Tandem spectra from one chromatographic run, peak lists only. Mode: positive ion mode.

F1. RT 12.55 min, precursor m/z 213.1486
"mass","Relative intensity"
"169.0271","18"
"167.0591","19"
"164.0903","14"
"139.1109","22"
"133.0487","15"
"123.0781","50"
"110.0707","41"
"109.0668","100"
"108.9653","22"
"105.0660","15"

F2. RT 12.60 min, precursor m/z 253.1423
"mass","Relative intensity"
"235.8477","22"
"235.1286","38"
"187.0283","18"
"167.1278","17"
"137.0991","57"
"128.0629","100"
"109.0638","16"
"104.8749","13"
"104.0713","62"

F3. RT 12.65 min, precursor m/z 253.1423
"mass","Relative intensity"
"181.0858","70"
"165.9597","12"
"160.0702","60"
"158.0576","100"
"155.0542","19"
"152.0620","15"
"128.9920","24"
"116.0867","11"
"116.0586","31"
"100.0792","63"

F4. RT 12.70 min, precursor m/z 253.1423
"mass","Relative intensity"
"235.1798","61"
"193.1295","45"
"181.0774","45"
"177.0845","24"
"146.1870","23"
"132.0444","57"
"123.0770","100"
"122.0726","51"
"109.0659","46"
"102.0481","79"

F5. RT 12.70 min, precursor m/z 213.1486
"mass","Relative intensity"
"187.1233","33"
"157.9984","8"
"138.9736","8"
"138.0527","4"
"125.0573","12"
"121.1091","6"
"115.0062","8"
"109.0656","100"
"108.0535","13"
"105.0746","12"

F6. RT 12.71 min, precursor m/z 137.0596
"mass","Relative intensity"
"128.8409","13"
"121.8654","22"
"108.9649","62"
"108.0672","100"

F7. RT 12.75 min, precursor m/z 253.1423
"mass","Relative intensity"
"197.0740","35"
"144.0426","20"
"138.1011","17"
"137.1052","45"
"135.0859","19"
"127.0538","59"
"124.1134","52"
"122.0706","33"
"109.0994","100"
"107.0884","22"

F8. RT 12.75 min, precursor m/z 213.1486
"mass","Relative intensity"
"163.0670","10"
"151.1118","16"
"139.0064","17"
"129.0724","33"
"123.0790","21"
"119.0880","15"
"110.9551","11"
"110.0675","15"
"109.0636","100"
"101.0380","24"

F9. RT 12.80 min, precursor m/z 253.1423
"mass","Relative intensity"
"170.0638","69"
"154.0807","93"
"151.0916","50"
"135.0129","84"
"131.0883","45"
"131.0272","69"
"130.9969","70"
"121.0933","100"
"114.9481","59"
"104.0149","87"

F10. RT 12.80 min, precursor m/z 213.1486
"mass","Relative intensity"
"169.9933","31"
"168.0912","25"
"144.0839","15"
"131.0851","31"
"123.0776","16"
"111.0795","13"
"110.0621","18"
"109.1491","14"
"109.0678","100"
"108.0902","30"

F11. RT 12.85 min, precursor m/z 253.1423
"mass","Relative intensity"
"194.0427","70"
"162.0939","35"
"162.0494","43"
"151.0035","100"
"139.0168","26"
"137.0554","39"
"130.0759","30"
"120.0780","31"
"114.9770","31"
"112.9897","84"

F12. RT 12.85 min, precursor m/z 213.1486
"mass","Relative intensity"
"156.0516","10"
"148.9706","16"
"135.1113","11"
"130.0661","11"
"125.0728","14"
"123.0776","13"
"121.1012","23"
"119.0479","23"
"110.0319","9"
"109.0636","100"

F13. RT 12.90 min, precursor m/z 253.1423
"mass","Relative intensity"
"179.0749","82"
"173.0268","48"
"151.8650","65"
"137.1336","100"
"135.0775","35"
"124.0713","31"
"123.0780","34"
"120.8801","53"
"109.0618","53"
"105.0696","37"

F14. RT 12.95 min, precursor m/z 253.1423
"mass","Relative intensity"
"236.1227","33"
"194.1313","65"
"185.1127","39"
"171.9811","29"
"167.0656","52"
"149.0967","100"
"139.1102","23"
"127.1103","35"
"121.0616","30"
"107.0523","30"

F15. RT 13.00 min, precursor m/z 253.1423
"mass","Relative intensity"
"253.1447","98"
"217.1194","84"
"163.1090","39"
"141.0312","38"
"137.0908","100"
"126.0276","83"
"123.1108","40"
"114.0570","55"
"109.0966","22"
"109.0703","54"

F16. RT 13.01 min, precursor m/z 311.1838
"mass","Relative intensity"
"293.1698","46"
"269.0677","46"
"254.1155","93"
"225.1201","33"
"215.9983","46"
"206.0769","66"
"145.0942","65"
"142.0683","100"
"111.0491","56"
"105.0722","37"

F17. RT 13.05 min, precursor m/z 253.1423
"mass","Relative intensity"
"235.1328","29"
"216.1187","47"
"165.0658","37"
"140.0638","53"
"124.0897","56"
"122.0724","39"
"121.1002","73"
"121.0673","100"
"116.0711","37"
"109.0976","27"

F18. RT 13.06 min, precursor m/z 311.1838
"mass","Relative intensity"
"239.1133","71"
"232.1354","56"
"225.1099","79"
"176.1061","67"
"152.0961","52"
"149.9802","50"
"147.9875","46"
"128.0616","70"
"111.0816","100"
"100.0728","47"

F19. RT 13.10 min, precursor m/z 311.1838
"mass","Relative intensity"
"239.1326","70"
"165.0862","77"
"153.0486","41"
"146.9838","43"
"141.0864","82"
"136.0696","100"
"121.1016","60"
"108.0133","51"
"105.0745","40"
"103.0532","57"

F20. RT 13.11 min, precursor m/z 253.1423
"mass","Relative intensity"
"235.1324","68"
"208.1119","36"
"181.0786","98"
"163.0215","62"
"159.0522","68"
"145.0911","56"
"138.1000","45"
"121.0241","43"
"106.0777","100"
"105.0706","33"

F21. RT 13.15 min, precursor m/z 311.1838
"mass","Relative intensity"
"225.1058","100"
"207.0981","69"
"153.0508","77"
"142.0615","64"
"133.0950","39"
"126.0893","36"
"110.9784","66"
"109.0604","37"
"107.0281","88"
"105.0681","81"

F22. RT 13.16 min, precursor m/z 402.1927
"mass","Relative intensity"
"191.0877","19"
"165.0730","21"
"157.1021","20"
"155.0839","29"
"143.0815","18"
"141.0688","17"
"133.0967","23"
"129.0731","16"
"126.0185","100"
"105.0720","18"

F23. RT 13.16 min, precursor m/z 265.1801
"mass","Relative intensity"
"194.1453","23"
"163.1128","30"
"160.0780","25"
"157.0646","30"
"128.0630","40"
"121.1001","21"
"117.0619","26"
"115.0519","36"
"109.0636","100"
"104.0571","39"

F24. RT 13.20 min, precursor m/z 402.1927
"mass","Relative intensity"
"199.1468","62"
"157.1012","79"
"143.0828","36"
"131.0854","28"
"129.0672","35"
"127.0222","30"
"126.0183","100"
"112.0405","42"
"106.0758","30"
"105.0714","42"

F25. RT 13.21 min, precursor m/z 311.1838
"mass","Relative intensity"
"225.1086","100"
"188.0157","24"
"179.9701","43"
"179.0361","30"
"174.0275","77"
"168.0941","23"
"127.0712","42"
"117.0697","28"
"113.1060","74"
"107.0813","49"

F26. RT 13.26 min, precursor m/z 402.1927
"mass","Relative intensity"
"197.1333","22"
"169.0980","18"
"166.0746","26"
"157.1003","29"
"142.0774","15"
"131.0842","15"
"126.0183","100"
"119.0842","17"
"112.0389","25"
"105.0700","26"

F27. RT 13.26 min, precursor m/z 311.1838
"mass","Relative intensity"
"277.1822","39"
"251.0364","36"
"225.1106","100"
"207.0988","56"
"195.0994","46"
"153.0498","91"
"151.9961","78"
"126.0188","44"
"125.0592","51"
"119.0794","46"

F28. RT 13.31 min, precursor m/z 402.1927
"mass","Relative intensity"
"197.1356","15"
"169.0975","17"
"167.0819","24"
"157.0999","44"
"155.0854","32"
"143.0836","26"
"133.1010","14"
"127.0185","18"
"126.0191","100"
"112.0378","16"

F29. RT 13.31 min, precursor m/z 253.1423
"mass","Relative intensity"
"236.1342","37"
"235.1340","35"
"198.0620","100"
"179.0791","57"
"170.0710","36"
"168.1308","64"
"158.0550","34"
"134.1036","56"
"116.0514","82"
"110.1047","48"

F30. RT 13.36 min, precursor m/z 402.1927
"mass","Relative intensity"
"199.1455","31"
"189.0691","18"
"181.1024","26"
"166.0720","21"
"155.0891","24"
"143.0832","47"
"142.0786","52"
"141.0686","23"
"128.0599","23"
"126.0177","100"

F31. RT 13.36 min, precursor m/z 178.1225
"mass","Relative intensity"
"127.0491","9"
"106.0715","11"
"105.0694","100"
"104.0584","11"
"103.0517","23"

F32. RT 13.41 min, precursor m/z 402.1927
"mass","Relative intensity"
"199.1450","23"
"166.0786","21"
"156.0897","21"
"154.0716","27"
"143.0842","33"
"142.0776","36"
"141.0712","36"
"126.0195","100"
"119.0831","21"
"105.0680","31"

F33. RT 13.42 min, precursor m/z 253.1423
"mass","Relative intensity"
"200.0288","72"
"194.0465","46"
"174.1004","35"
"170.0680","66"
"141.0768","73"
"140.0510","53"
"137.9100","57"
"135.0815","72"
"115.0561","100"
"104.0417","84"

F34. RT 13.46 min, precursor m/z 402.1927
"mass","Relative intensity"
"157.0982","17"
"156.0933","19"
"155.0849","21"
"143.0842","35"
"142.0765","28"
"126.0185","100"
"119.0840","18"
"112.0397","18"
"105.0676","30"
"100.0423","25"

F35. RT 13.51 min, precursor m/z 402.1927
"mass","Relative intensity"
"199.1496","14"
"167.0842","11"
"165.0690","11"
"157.1002","17"
"143.0849","19"
"142.0775","19"
"126.0182","100"
"119.0846","14"
"112.0399","17"
"105.0700","20"

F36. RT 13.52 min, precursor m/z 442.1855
"mass","Relative intensity"
"338.1772","41"
"319.1890","48"
"289.1192","44"
"283.1083","44"
"260.0834","41"
"247.0629","56"
"191.1044","38"
"126.0207","100"
"120.0429","62"
"109.0663","46"

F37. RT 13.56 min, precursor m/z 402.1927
"mass","Relative intensity"
"157.1004","21"
"155.0873","13"
"143.0831","17"
"142.0786","22"
"133.1008","15"
"131.0845","14"
"126.0181","100"
"119.0849","17"
"112.0391","14"
"100.0384","15"

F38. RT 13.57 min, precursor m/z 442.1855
"mass","Relative intensity"
"299.1684","70"
"272.0969","93"
"253.1401","56"
"210.0406","75"
"185.0903","66"
"171.0271","68"
"149.0062","87"
"144.0901","55"
"139.0793","100"
"126.0217","62"

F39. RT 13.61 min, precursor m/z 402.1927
"mass","Relative intensity"
"199.1443","17"
"157.1020","15"
"155.0805","15"
"145.1012","14"
"143.0861","30"
"142.0732","27"
"131.0847","14"
"126.0183","100"
"112.0410","20"
"105.0691","23"

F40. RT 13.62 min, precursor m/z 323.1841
"mass","Relative intensity"
"323.1835","100"
"169.0856","36"
"159.0818","28"
"128.0575","22"
"123.0795","33"
"121.0630","25"
"115.0552","32"
"108.0448","40"
"107.0867","38"
"102.0453","34"

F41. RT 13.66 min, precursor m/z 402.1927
"mass","Relative intensity"
"165.0690","19"
"159.1143","23"
"157.1008","20"
"156.0883","32"
"143.0805","20"
"131.0847","20"
"126.0183","100"
"117.0687","17"
"112.0386","24"
"105.0698","37"

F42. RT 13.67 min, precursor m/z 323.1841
"mass","Relative intensity"
"305.0062","51"
"294.1857","34"
"287.7354","31"
"230.0532","45"
"163.0746","42"
"154.0564","34"
"149.0907","49"
"117.0715","37"
"111.0825","67"
"105.0325","100"

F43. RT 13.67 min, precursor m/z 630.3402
"mass","Relative intensity"
"229.1524","24"
"182.1065","14"
"173.1325","29"
"171.1132","16"
"159.1199","32"
"157.0997","49"
"126.0191","100"
"116.0696","45"
"109.0593","13"
"100.0401","27"

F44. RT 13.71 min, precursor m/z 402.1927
"mass","Relative intensity"
"159.1159","12"
"157.1001","18"
"129.0704","20"
"127.0210","15"
"126.0187","100"
"120.0876","10"
"119.0857","18"
"115.0538","10"
"109.0610","17"
"105.0695","19"

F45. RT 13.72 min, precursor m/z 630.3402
"mass","Relative intensity"
"229.1509","36"
"200.1541","37"
"159.1176","44"
"157.1006","44"
"145.0974","34"
"131.0825","42"
"126.0467","37"
"126.0198","100"
"116.0713","40"
"100.0378","29"

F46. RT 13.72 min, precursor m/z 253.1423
"mass","Relative intensity"
"190.0629","12"
"190.0151","100"
"154.0686","47"
"138.1017","51"
"133.0672","44"
"125.1613","9"
"123.9668","53"
"123.0843","35"
"123.0061","8"
"121.0685","37"

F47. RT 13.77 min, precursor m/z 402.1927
"mass","Relative intensity"
"143.0849","77"
"142.0780","79"
"128.0589","36"
"127.0507","46"
"127.0219","64"
"126.0179","100"
"123.0805","44"
"119.0824","37"
"112.0382","45"
"105.0690","44"

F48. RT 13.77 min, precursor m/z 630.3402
"mass","Relative intensity"
"330.1758","23"
"173.1355","35"
"159.1180","29"
"157.0991","42"
"143.0866","44"
"141.0608","24"
"133.0973","31"
"126.0193","100"
"116.0709","47"
"100.0420","31"

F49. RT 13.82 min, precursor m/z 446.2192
"mass","Relative intensity"
"350.1684","74"
"239.1331","80"
"203.0675","51"
"152.0350","90"
"143.0818","55"
"142.0712","100"
"141.0563","60"
"135.1160","58"
"131.0878","67"
"109.0621","55"

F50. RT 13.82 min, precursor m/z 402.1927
"mass","Relative intensity"
"234.1103","26"
"200.1510","36"
"199.1444","59"
"169.1039","29"
"165.0812","24"
"157.1003","45"
"143.0784","33"
"142.0704","26"
"133.0993","38"
"126.0172","100"

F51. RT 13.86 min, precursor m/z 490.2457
"mass","Relative intensity"
"473.2344","15"
"327.1591","15"
"240.1530","22"
"159.0810","14"
"145.0621","15"
"143.0848","22"
"138.0954","21"
"135.0789","24"
"133.1013","35"
"126.0175","100"

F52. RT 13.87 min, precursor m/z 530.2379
"mass","Relative intensity"
"512.2390","100"
"405.2231","80"
"387.2180","87"
"307.1495","72"
"191.0972","80"
"187.0686","85"
"171.0788","60"
"159.1171","74"
"127.0323","71"
"100.0737","80"

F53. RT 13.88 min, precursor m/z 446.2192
"mass","Relative intensity"
"267.1231","53"
"263.0424","44"
"179.0903","75"
"174.0516","95"
"153.0381","56"
"143.0846","42"
"141.0563","69"
"140.0335","100"
"119.0836","44"
"105.0653","48"

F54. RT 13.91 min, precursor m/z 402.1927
"mass","Relative intensity"
"206.1105","24"
"171.1167","24"
"157.1006","18"
"143.0827","20"
"142.0770","19"
"141.0685","16"
"128.0643","28"
"126.0172","100"
"119.0817","19"
"105.0668","22"

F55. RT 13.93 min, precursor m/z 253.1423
"mass","Relative intensity"
"211.0694","44"
"162.0843","30"
"153.0624","20"
"149.9794","20"
"143.0842","100"
"114.0364","6"
"109.1085","6"
"109.0595","32"
"108.0505","97"
"105.0699","70"

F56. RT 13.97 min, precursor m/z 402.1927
"mass","Relative intensity"
"171.1183","19"
"167.0831","26"
"157.1019","18"
"156.0964","14"
"155.0836","25"
"142.0759","21"
"141.0688","26"
"129.0690","19"
"128.0626","21"
"126.0184","100"

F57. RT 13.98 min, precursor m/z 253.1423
"mass","Relative intensity"
"181.0605","100"
"149.0333","57"
"133.0317","18"
"131.0505","27"
"129.0867","14"
"129.0632","30"
"109.0977","23"
"109.0647","59"
"107.0460","36"
"105.0324","94"

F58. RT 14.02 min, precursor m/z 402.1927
"mass","Relative intensity"
"156.0926","22"
"155.0843","29"
"154.0655","16"
"143.0795","24"
"142.0782","20"
"141.0752","32"
"127.0201","19"
"126.0195","100"
"109.0639","24"
"105.0713","19"

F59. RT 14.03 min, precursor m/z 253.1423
"mass","Relative intensity"
"213.7752","48"
"198.0978","47"
"197.0227","100"
"178.0956","58"
"166.0706","50"
"154.0721","100"
"142.0783","61"
"129.0535","62"
"116.0562","46"
"109.0630","89"

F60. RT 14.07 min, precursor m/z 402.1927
"mass","Relative intensity"
"195.1126","43"
"193.1067","47"
"167.0875","35"
"157.1001","48"
"156.0916","47"
"142.0741","100"
"129.0699","45"
"126.0211","83"
"116.0590","43"
"112.0399","48"

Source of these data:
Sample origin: Salinispora
Mass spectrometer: 6520 Quadrupole Time-of-Flight LC/MS
Title: Molecular networking and pattern-based genome mining improves discovery of biosynthetic gene clusters and their products from Salinispora
